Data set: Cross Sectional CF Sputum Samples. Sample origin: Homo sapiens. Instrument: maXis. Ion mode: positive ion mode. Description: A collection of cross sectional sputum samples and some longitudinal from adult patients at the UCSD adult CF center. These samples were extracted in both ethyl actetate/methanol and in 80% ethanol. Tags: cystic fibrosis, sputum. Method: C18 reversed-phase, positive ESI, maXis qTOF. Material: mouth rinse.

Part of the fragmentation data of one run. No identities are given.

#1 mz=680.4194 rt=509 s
Peak	m/e	height
1	680.4205	10000
2	678.0655	364
3	626.6367	396
4	614.4548	310
5	560.5370	315
6	442.7437	353
7	435.1944	348
8	417.1719	364
9	416.0496	315
10	402.2339	353
11	401.2224	418
12	380.2403	315
13	363.2959	337
14	324.1830	299
15	323.1773	375
16	301.1704	321
17	299.9723	337
18	297.2070	299
19	289.1707	348
20	286.1632	321
21	269.1282	299
22	268.1254	663
23	264.3020	348
24	220.1810	451
25	209.1031	310
26	184.0703	1428
27	150.0660	321
28	64.0431	429

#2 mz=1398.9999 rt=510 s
Peak	m/e	height
1	887.6511	356
2	864.5567	365
3	834.5956	502
4	802.9814	356
5	795.5945	438
6	794.6061	373
7	772.5798	356
8	770.5786	478
9	769.5772	356
10	746.5711	932
11	744.5825	1046
12	743.6664	551
13	743.5745	5518
14	742.6484	421
15	742.5670	10000
16	741.9933	389
17	740.5496	2554
18	739.6636	405
19	739.5392	365
20	734.5795	494
21	733.8685	405
22	725.5576	429
23	721.2356	413
24	682.4727	421
25	675.5417	454
26	603.5250	381
27	594.3979	462
28	104.1073	486

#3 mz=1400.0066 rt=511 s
Peak	m/e	height
1	1398.2426	906
2	870.6651	1411
3	870.5952	767
4	868.3248	836
5	849.6981	1080
6	834.5322	1063
7	813.6064	801
8	795.6074	958
9	794.6041	1132
10	783.6088	889
11	782.5701	819
12	774.4316	767
13	770.6027	767
14	746.5989	1132
15	746.5491	1359
16	744.5797	1011
17	743.6893	767
18	743.5844	5835
19	742.6658	1080
20	742.5742	10000
21	741.5604	1063
22	721.7319	767
23	677.3873	1097
24	676.6683	819
25	676.5339	941
26	675.5415	854
27	605.5510	836
28	554.2805	784

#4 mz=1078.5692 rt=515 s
Peak	m/e	height
1	835.6826	801
2	770.6117	801
3	768.5919	2085
4	725.5565	1389
5	693.2921	801
6	692.3201	2749
7	691.4143	891
8	691.3129	2886
9	553.2625	2705
10	532.2717	2069
11	531.2720	10000
12	412.1828	876
13	411.1910	831
14	328.1274	831
15	308.1253	997
16	279.1187	967
17	265.1401	801
18	263.1232	982
19	247.1417	982
20	245.1146	952
21	238.1647	952
22	235.1466	922
23	184.0788	861
24	133.0884	876
25	133.0661	1315
26	119.0865	2568
27	111.0467	967
28	63.9430	801

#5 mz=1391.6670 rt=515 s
Peak	m/e	height
1	941.5251	1103
2	859.5442	1121
3	768.5961	1252
4	747.6158	1103
5	728.3890	2393
6	727.6034	1084
7	727.4750	1103
8	727.3732	1552
9	725.5557	4038
10	724.3464	3345
11	723.5495	1028
12	723.3395	9775
13	721.5930	3870
14	720.7032	1495
15	720.5874	8110
16	718.5695	1738
17	707.2641	1010
18	701.3799	1103
19	693.3066	1290
20	692.3159	3010
21	691.3126	10000
22	689.3720	1084
23	684.5109	1047
24	669.3384	2336
25	642.3404	1177
26	557.3982	1159
27	184.0714	2505
28	181.8087	1234

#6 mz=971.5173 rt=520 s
Peak	m/e	height
1	769.5873	407
2	726.5530	345
3	691.3211	492
4	678.7703	362
5	677.2730	627
6	665.5918	345
7	661.2928	1379
8	660.2904	2391
9	660.0389	379
10	659.2866	5298
11	658.9464	362
12	639.3461	430
13	638.3117	1232
14	637.3040	4207
15	581.2431	503
16	339.0978	418
17	338.1076	961
18	337.2196	430
19	337.1050	4805
20	336.2584	526
21	336.2200	2888
22	335.2886	345
23	335.2188	10000
24	334.1139	345
25	305.3225	350
26	242.1172	345
27	224.8575	362
28	183.0975	350

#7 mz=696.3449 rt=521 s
Peak	m/e	height
1	694.3297	919
2	693.4344	770
3	693.3224	2808
4	692.3225	2198
5	669.3152	894
6	659.2864	7119
7	639.2999	1068
8	638.3051	3838
9	637.3914	907
10	637.3021	6646
11	583.2540	1863
12	582.2402	1615
13	581.2404	10000
14	525.1757	1516
15	446.9327	782
16	433.2586	745
17	383.2585	733
18	367.1866	820
19	357.0600	733
20	337.0182	1205
21	326.1713	733
22	203.0224	907
23	189.1643	833
24	184.0717	7603
25	165.1148	795
26	131.1143	758
27	105.0690	907
28	95.0831	745

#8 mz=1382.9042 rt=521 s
Peak	m/e	height
1	794.5912	525
2	769.5771	468
3	768.5790	565
4	750.5484	678
5	749.6136	484
6	748.6167	1162
7	748.5514	420
8	747.7120	597
9	747.6066	3867
10	747.5156	508
11	746.8193	541
12	746.6935	718
13	746.6066	10000
14	745.5921	751
15	744.5833	726
16	743.5712	1283
17	742.5699	1904
18	725.5414	775
19	715.2427	589
20	693.3250	678
21	660.3351	525
22	614.4110	420
23	605.5494	533
24	603.5386	476
25	599.4351	452
26	469.1653	476
27	184.0733	1711
28	183.1729	484

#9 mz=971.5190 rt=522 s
Peak	m/e	height
1	796.5844	985
2	794.6132	1086
3	770.5838	783
4	768.5782	821
5	762.5623	795
6	742.5595	1161
7	670.3751	795
8	660.2933	1780
9	659.2901	4685
10	638.3004	1124
11	637.3015	695
12	583.2411	669
13	506.7609	871
14	366.1511	745
15	338.1055	1843
16	337.1040	10000
17	336.2219	2551
18	336.1555	1199
19	335.2196	7866
20	334.1539	695
21	333.2823	833
22	333.2278	720
23	333.1444	757
24	313.2513	770
25	304.2983	745
26	193.0335	682
27	191.1517	1010
28	86.1003	1099

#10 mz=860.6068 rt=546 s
Peak	m/e	height
1	858.6526	1252
2	856.7780	1301
3	795.6114	1638
4	794.6060	2915
5	768.6022	1445
6	736.5179	1566
7	735.5312	1591
8	678.5424	1783
9	677.5519	1615
10	653.5333	1301
11	603.5275	2073
12	601.5153	1759
13	590.5423	1326
14	577.3322	1301
15	575.5328	1494
16	563.5284	1519
17	495.5776	1638
18	369.1893	1301
19	284.0008	2217
20	283.0184	1422
21	281.9989	1301
22	274.1986	1831
23	269.9981	1494
24	268.0027	1615
25	263.2272	1615
26	185.0736	1952
27	184.0713	10000
28	50.0803	1615

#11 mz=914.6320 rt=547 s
Peak	m/e	height
1	911.5594	1200
2	794.6043	2632
3	787.5493	1242
4	770.6518	1874
5	770.5809	1937
6	769.7007	1242
7	769.5870	5645
8	768.5969	10000
9	768.5209	1348
10	767.5827	2021
11	747.6293	1558
12	746.6137	1558
13	743.5837	1221
14	710.5087	2421
15	709.5178	4062
16	640.2109	1263
17	630.5699	1158
18	585.5074	1453
19	564.5453	1179
20	337.1149	1411
21	303.9868	1368
22	283.0235	1179
23	236.1292	1179
24	194.2064	1158
25	185.0719	1200
26	184.0735	3201
27	146.9822	1263
28	95.0870	1327

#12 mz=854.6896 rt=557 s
Peak	m/e	height
1	854.7005	1092
2	852.6741	1234
3	851.5261	766
4	851.0273	880
5	797.5110	695
6	796.6061	1035
7	795.6070	1092
8	794.5967	2014
9	794.5095	908
10	783.5681	851
11	770.6152	1149
12	769.5905	1772
13	742.5601	695
14	736.5505	1205
15	735.5322	823
16	723.4813	695
17	720.4735	766
18	710.5035	936
19	645.6398	950
20	585.4906	695
21	570.1993	809
22	306.0143	695
23	305.9865	737
24	285.9889	766
25	184.0726	10000
26	133.0838	737
27	111.1137	823
28	87.0549	681

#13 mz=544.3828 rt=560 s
Peak	m/e	height
1	307.1873	899
2	282.1391	858
3	281.1410	982
4	277.0600	913
5	263.1259	1632
6	258.1273	1079
7	243.0864	1840
8	226.1173	996
9	226.0777	1604
10	225.0759	10000
11	208.0649	2034
12	207.0633	3777
13	197.0798	2891
14	194.1122	858
15	189.0533	2864
16	185.0827	1396
17	183.0614	1287
18	180.0730	1438
19	179.0723	2379
20	175.8963	830
21	161.0595	3279
22	157.0992	872
23	151.0748	1272
24	140.1490	858
25	134.0717	816
26	133.0670	1868
27	131.0733	982
28	105.0699	982

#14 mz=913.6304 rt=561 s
Peak	m/e	height
1	910.5530	1577
2	844.6179	1598
3	832.5649	1100
4	782.5568	2200
5	770.6034	1266
6	769.5898	5122
7	768.6550	1515
8	768.5853	10000
9	768.5028	1224
10	768.4642	1245
11	766.6137	1100
12	766.5720	1805
13	747.6096	1287
14	743.5836	1266
15	742.5643	1100
16	721.5675	1370
17	710.5101	2386
18	709.5113	4773
19	650.5079	1038
20	623.3077	1266
21	524.7921	1328
22	465.2639	1224
23	309.2429	1370
24	283.0193	3008
25	231.9537	1058
26	184.0734	2759
27	146.9803	1287
28	86.0980	1681

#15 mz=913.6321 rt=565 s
Peak	m/e	height
1	911.5541	1925
2	909.7418	1385
3	791.5809	1385
4	782.5715	1831
5	779.3518	1361
6	772.6125	1549
7	772.5352	1385
8	770.5838	1854
9	769.6693	1221
10	769.5859	6855
11	768.5851	10000
12	746.6100	1948
13	743.5745	1572
14	739.3551	1455
15	710.5169	1338
16	709.5141	3896
17	632.5721	1292
18	563.5198	1620
19	502.3262	1221
20	422.3417	1455
21	396.0975	1691
22	283.0189	1643
23	155.1838	1831
24	155.1120	1361
25	144.1279	1760
26	133.0789	1221
27	117.0905	1455
28	61.0468	1361

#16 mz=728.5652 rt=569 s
Peak	m/e	height
1	726.5486	1229
2	669.5052	983
3	668.4979	2380
4	667.4807	1044
5	666.4804	1183
6	589.5631	1567
7	544.5428	1060
8	544.4990	2903
9	542.4938	3057
10	520.4882	999
11	439.3000	2412
12	366.2560	983
13	365.2996	1198
14	362.2764	1890
15	361.2728	952
16	346.1595	1459
17	340.2858	1997
18	339.2901	1951
19	337.2668	3396
20	308.2961	1168
21	185.0899	1168
22	184.0740	10000
23	183.9027	1091
24	175.1352	1029
25	121.1040	1290
26	109.1028	1306
27	98.1054	1075
28	86.0962	1582

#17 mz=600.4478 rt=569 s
Peak	m/e	height
1	585.4293	898
2	558.5625	806
3	493.2524	1221
4	464.2995	853
5	427.3165	1037
6	399.2020	1129
7	397.2304	945
8	391.2191	898
9	358.1991	530
10	348.1053	968
11	342.7591	530
12	337.0892	1083
13	275.1177	1175
14	274.1525	737
15	238.1105	1360
16	233.1146	945
17	185.0827	1405
18	179.0929	1613
19	178.1099	876
20	178.0893	1475
21	177.1191	1337
22	177.0905	10000
23	173.1415	1729
24	171.1150	1521
25	133.0975	1521
26	133.0635	3433
27	105.0671	1383

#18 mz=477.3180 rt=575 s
Peak	m/e	height
1	477.3208	10000
2	470.1902	782
3	458.2406	828
4	449.3688	706
5	368.4176	1043
6	367.1899	736
7	366.2421	782
8	366.2021	844
9	365.1931	5615
10	319.0868	675
11	305.1763	1028
12	253.0658	936
13	251.1640	1181
14	236.1288	782
15	235.0548	751
16	179.1166	951
17	173.0811	751
18	172.0627	1043
19	155.0614	889
20	154.0937	905
21	154.0548	1166
22	153.0549	7808
23	138.0948	874
24	135.0816	798
25	127.1138	690
26	107.0773	936
27	95.0868	1013
28	59.0719	966

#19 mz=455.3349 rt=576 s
Peak	m/e	height
1	453.5292	876
2	421.0355	1389
3	410.1626	684
4	334.1208	790
5	333.1949	812
6	329.1720	1282
7	313.1736	1154
8	209.1260	1154
9	181.0534	1324
10	175.1560	748
11	174.0659	897
12	171.0715	1752
13	159.0309	1218
14	154.0580	1068
15	153.0551	10000
16	139.1129	1132
17	137.1317	1475
18	132.9964	1154
19	116.9873	1346
20	111.0507	1367
21	107.0506	1175
22	83.0492	1261

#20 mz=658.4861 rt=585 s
Peak	m/e	height
1	643.3007	931
2	599.4386	1205
3	579.4788	836
4	538.4112	876
5	495.3004	836
6	391.2507	836
7	354.2072	876
8	343.1900	891
9	335.1795	876
10	310.1635	1548
11	294.1958	891
12	292.1539	1863
13	256.1382	863
14	223.1435	945
15	222.1235	1000
16	195.1300	1069
17	190.1225	822
18	183.0936	1137
19	178.0943	1329
20	177.0913	10000
21	159.0813	876
22	149.1010	891
23	145.0724	836
24	144.9312	986
25	133.0883	1493
26	133.0639	1561
27	89.0620	1192
28	75.0989	1165

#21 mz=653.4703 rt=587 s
Peak	m/e	height
1	486.2746	943
2	423.2845	1024
3	352.1783	1366
4	311.1645	1610
5	310.1642	10000
6	310.0400	1057
7	294.1566	1772
8	293.1562	3284
9	292.1983	1902
10	292.1534	7949
11	279.9625	1089
12	274.1417	3171
13	271.1160	1284
14	256.1296	1984
15	247.1383	1968
16	246.1481	6357
17	241.2115	1024
18	230.1265	1219
19	228.1392	1821
20	221.1469	959
21	201.1260	1203
22	180.9919	992
23	177.0977	975
24	173.1413	1008
25	157.1034	927
26	136.0932	1041
27	111.1115	1219
28	81.9766	1236

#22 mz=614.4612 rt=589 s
Peak	m/e	height
1	460.3416	839
2	435.2263	874
3	422.8287	787
4	416.2244	1171
5	364.3618	629
6	327.2745	612
7	323.2269	664
8	300.0621	647
9	283.2822	699
10	276.8416	1084
11	273.9419	647
12	264.0987	647
13	251.1202	787
14	250.8777	664
15	227.1947	664
16	227.0839	752
17	223.1409	682
18	221.0612	787
19	217.0920	839
20	190.0184	874
21	178.1206	629
22	178.0955	3235
23	177.0913	10000
24	176.8309	927
25	139.0638	734
26	133.0633	3374
27	105.0710	909
28	96.0431	717

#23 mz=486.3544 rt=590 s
Peak	m/e	height
1	486.3552	10000
2	473.3166	1146
3	381.8082	1063
4	376.2351	958
5	375.2328	3521
6	374.2290	7085
7	361.1946	2563
8	313.2900	917
9	312.8468	1063
10	305.1301	3000
11	300.1205	1021
12	297.2038	1188
13	262.1348	1229
14	262.1015	1354
15	261.1123	938
16	257.9642	1354
17	244.0898	1146
18	214.1203	1083
19	181.0826	958
20	174.1263	1292
21	167.0715	2229
22	150.1002	896
23	149.1008	1333
24	135.0817	1354
25	129.8313	1083
26	111.0466	1792
27	109.1028	1417
28	50.9477	1292

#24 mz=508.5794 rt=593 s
Peak	m/e	height
1	508.5794	10000
2	506.4650	1033
3	437.2311	1057
4	433.2539	1361
5	401.1938	1267
6	398.1536	1127
7	378.1923	1292
8	377.1880	1455
9	361.4226	1151
10	339.0735	1057
11	337.1983	1620
12	322.1262	939
13	321.1212	1057
14	308.8754	1197
15	275.1207	1151
16	270.3211	1666
17	265.0618	2230
18	256.2968	1080
19	254.2419	1714
20	244.2839	1267
21	242.2778	1104
22	236.1655	1174
23	226.2724	1338
24	213.1062	1151
25	193.0775	1737
26	184.8873	1691
27	176.0991	1244
28	169.0356	963

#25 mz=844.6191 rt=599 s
Peak	m/e	height
1	844.6237	3572
2	842.5169	1030
3	803.3547	897
4	790.4980	864
5	786.8804	930
6	786.5345	1279
7	785.5625	3655
8	782.5709	1063
9	729.3423	897
10	721.6053	964
11	704.1645	947
12	645.6197	880
13	639.5826	1213
14	633.8492	997
15	403.0963	980
16	305.9787	1229
17	291.0844	914
18	283.9988	880
19	203.1840	1246
20	185.0789	1196
21	184.0734	10000
22	172.1047	1295
23	170.2010	864
24	146.9799	3340
25	135.0033	964
26	130.8527	1213
27	124.9976	947
28	97.1000	997

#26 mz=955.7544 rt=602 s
Peak	m/e	height
1	955.7589	10000
2	953.2464	1151
3	952.7064	1151
4	834.6373	1798
5	819.6154	1175
6	818.5978	1462
7	811.5263	1199
8	810.5660	1343
9	786.6106	1534
10	782.5753	1415
11	781.5563	1151
12	776.5145	1295
13	768.5894	3022
14	725.8175	1318
15	710.5352	1439
16	709.6064	1199
17	655.5408	1343
18	618.5230	1199
19	600.5012	1415
20	559.8166	1415
21	526.4910	1271
22	525.2875	1390
23	383.2072	1367
24	380.2477	1247
25	261.2180	1175
26	248.2362	1367
27	184.0723	3044
28	147.1168	1295

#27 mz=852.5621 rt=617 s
Peak	m/e	height
1	849.6602	1533
2	796.5859	1411
3	795.6254	1309
4	794.6112	2515
5	793.4677	1615
6	790.5236	1309
7	782.5703	1656
8	769.6821	1207
9	768.5671	1636
10	765.5238	1493
11	735.5307	2311
12	725.5653	1309
13	716.4924	1329
14	644.7807	1288
15	599.5273	1207
16	590.5494	1084
17	589.5540	1084
18	492.2638	1288
19	457.1352	1370
20	387.9780	1104
21	369.1546	1248
22	305.1106	1145
23	247.9923	1063
24	184.0726	10000
25	172.2062	1166
26	146.9852	1125
27	124.9996	2352
28	116.9939	1350

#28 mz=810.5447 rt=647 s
Peak	m/e	height
1	808.6121	965
2	808.5678	1070
3	807.5337	1000
4	749.5062	965
5	745.5574	1176
6	742.7104	1035
7	742.5715	2035
8	684.5119	1158
9	670.4155	983
10	667.5825	965
11	641.5001	983
12	625.5072	1578
13	537.5323	965
14	526.3160	1140
15	451.1489	965
16	364.2854	1176
17	337.1327	983
18	294.9391	1123
19	273.6948	1123
20	216.9218	1105
21	207.9945	1825
22	203.1723	1281
23	197.1259	1158
24	184.1075	947
25	184.0728	10000
26	146.0700	1105
27	83.0854	1404
28	68.9723	983

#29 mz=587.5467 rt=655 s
Peak	m/e	height
1	587.5488	10000
2	584.5580	481
3	553.4202	460
4	530.5408	525
5	483.4034	503
6	406.8562	514
7	399.1740	558
8	393.2071	536
9	355.1916	558
10	337.0964	547
11	323.1016	667
12	322.9944	547
13	306.1079	657
14	293.9774	481
15	258.2708	481
16	235.0915	809
17	226.9519	908
18	216.9263	733
19	207.1330	481
20	200.0928	624
21	197.1176	908
22	195.9555	514
23	194.0290	897
24	191.0280	711
25	186.8827	657
26	173.1257	657
27	163.1486	525
28	136.0028	591

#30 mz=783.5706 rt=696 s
Peak	m/e	height
1	779.5256	1032
2	724.4943	1793
3	709.5078	1083
4	577.5532	931
5	505.1918	1117
6	504.2361	999
7	501.8730	914
8	475.3044	1066
9	454.7926	964
10	424.8466	1049
11	390.2921	1151
12	389.1893	1066
13	387.1605	931
14	340.9804	931
15	309.2710	1066
16	294.9534	931
17	270.9692	897
18	226.9486	1438
19	221.1411	1049
20	206.0561	1201
21	194.0542	999
22	185.0720	914
23	184.0731	10000
24	178.8989	1506
25	163.0219	1168
26	146.9822	1168
27	86.0986	1133
28	81.9408	947

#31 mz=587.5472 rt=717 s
Peak	m/e	height
1	587.5450	10000
2	585.5272	1581
3	487.3932	928
4	463.1005	1185
5	453.9062	1014
6	375.9575	1100
7	355.1203	962
8	354.0834	1100
9	345.0593	859
10	290.9008	962
11	283.9146	945
12	273.1000	842
13	232.9506	1340
14	226.9456	1787
15	216.9160	1512
16	198.8630	1168
17	195.9618	859
18	193.0610	911
19	190.0237	1255
20	147.9960	962
21	147.1483	1100
22	138.9067	928
23	138.1066	842
24	132.9896	945
25	117.0884	945
26	104.0079	1083
27	96.0430	945
28	46.0149	1065

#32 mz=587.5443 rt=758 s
Peak	m/e	height
1	587.5473	10000
2	585.5453	822
3	580.4987	1322
4	543.3840	822
5	519.2601	804
6	500.6800	875
7	473.0359	696
8	404.2184	893
9	362.7927	928
10	331.0399	679
11	324.9053	893
12	315.0838	875
13	274.9167	750
14	264.8618	714
15	257.9134	696
16	235.1040	839
17	216.9217	1393
18	214.1147	964
19	208.1013	1285
20	199.1325	750
21	177.0768	768
22	176.0618	839
23	162.0512	875
24	158.9711	1036
25	148.0131	1036
26	138.9092	893
27	132.9898	822
28	124.0886	822

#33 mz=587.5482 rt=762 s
Peak	m/e	height
1	587.5516	10000
2	556.3388	1437
3	468.8175	1781
4	457.6507	1666
5	431.2921	1523
6	409.9988	1724
7	403.0209	1810
8	393.0504	1407
9	385.9142	1407
10	379.9739	1581
11	337.0971	1696
12	333.1814	1638
13	316.9926	1581
14	286.0699	1494
15	268.0650	1696
16	263.1212	1638
17	256.9059	1840
18	236.9948	1609
19	217.9367	1437
20	211.1092	1494
21	197.0883	1982
22	184.8857	1437
23	176.0285	1523
24	162.9967	1840
25	135.0014	1494
26	132.9854	1552
27	90.9746	1638
28	80.9488	2328

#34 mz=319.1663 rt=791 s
Peak	m/e	height
1	319.1641	10000
2	278.1387	798
3	277.9938	562
4	275.1210	552
5	274.1393	716
6	262.1145	583
7	261.1058	603
8	260.1881	695
9	251.1454	624
10	237.1124	2393
11	236.1085	798
12	217.1388	798
13	217.1007	552
14	216.1060	613
15	214.1132	1299
16	213.1116	5195
17	212.1083	583
18	202.1311	644
19	201.0952	542
20	193.0833	675
21	188.0915	1237
22	184.8880	542
23	179.1142	583
24	176.1284	665
25	164.1150	654
26	149.0708	613
27	123.1117	603
28	110.0705	665

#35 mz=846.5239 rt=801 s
Peak	m/e	height
1	846.5298	4666
2	844.6174	1409
3	819.5648	1293
4	755.4356	1501
5	563.5431	1316
6	562.2806	1409
7	538.2787	1339
8	498.2352	1362
9	493.1852	1409
10	491.3666	2032
11	490.3645	1986
12	464.5427	1709
13	464.4130	1271
14	464.3526	4734
15	411.6935	1478
16	303.2828	1825
17	303.0302	1686
18	302.3177	1339
19	302.0092	2310
20	295.9605	1455
21	284.9938	1409
22	283.9933	4504
23	281.9940	1271
24	235.0881	1409
25	207.9919	1501
26	186.0721	1639
27	184.0714	10000
28	86.0990	1409

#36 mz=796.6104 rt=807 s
Peak	m/e	height
1	760.1865	1157
2	751.5294	1311
3	736.5528	1157
4	734.9136	1825
5	729.5934	1003
6	711.8966	1054
7	679.6556	1414
8	670.2613	1388
9	648.7692	1157
10	645.6741	1157
11	645.0479	1543
12	611.5411	1105
13	610.5190	1105
14	607.5656	1388
15	587.5743	1208
16	586.5724	1054
17	546.7573	1054
18	526.1813	1131
19	522.8351	1311
20	477.2210	1080
21	314.2758	1131
22	248.9322	1722
23	184.1291	1748
24	184.0734	10000
25	179.0209	1028
26	158.9633	1105
27	143.0537	1594
28	119.0259	1157

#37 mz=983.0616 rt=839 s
Peak	m/e	height
1	927.0081	641
2	924.9997	606
3	924.0013	2050
4	923.7728	909
5	923.0041	838
6	922.1617	1034
7	922.0099	10000
8	921.8162	677
9	846.0057	677
10	811.9180	641
11	768.7501	784
12	761.7002	588
13	760.7184	606
14	756.9564	713
15	737.6972	749
16	735.5391	660
17	734.4342	784
18	727.0131	624
19	665.8170	641
20	660.8354	963
21	658.9766	695
22	647.6913	677
23	635.8217	963
24	543.1980	588
25	520.8507	945
26	494.7052	713
27	176.0702	767
28	138.0599	1088
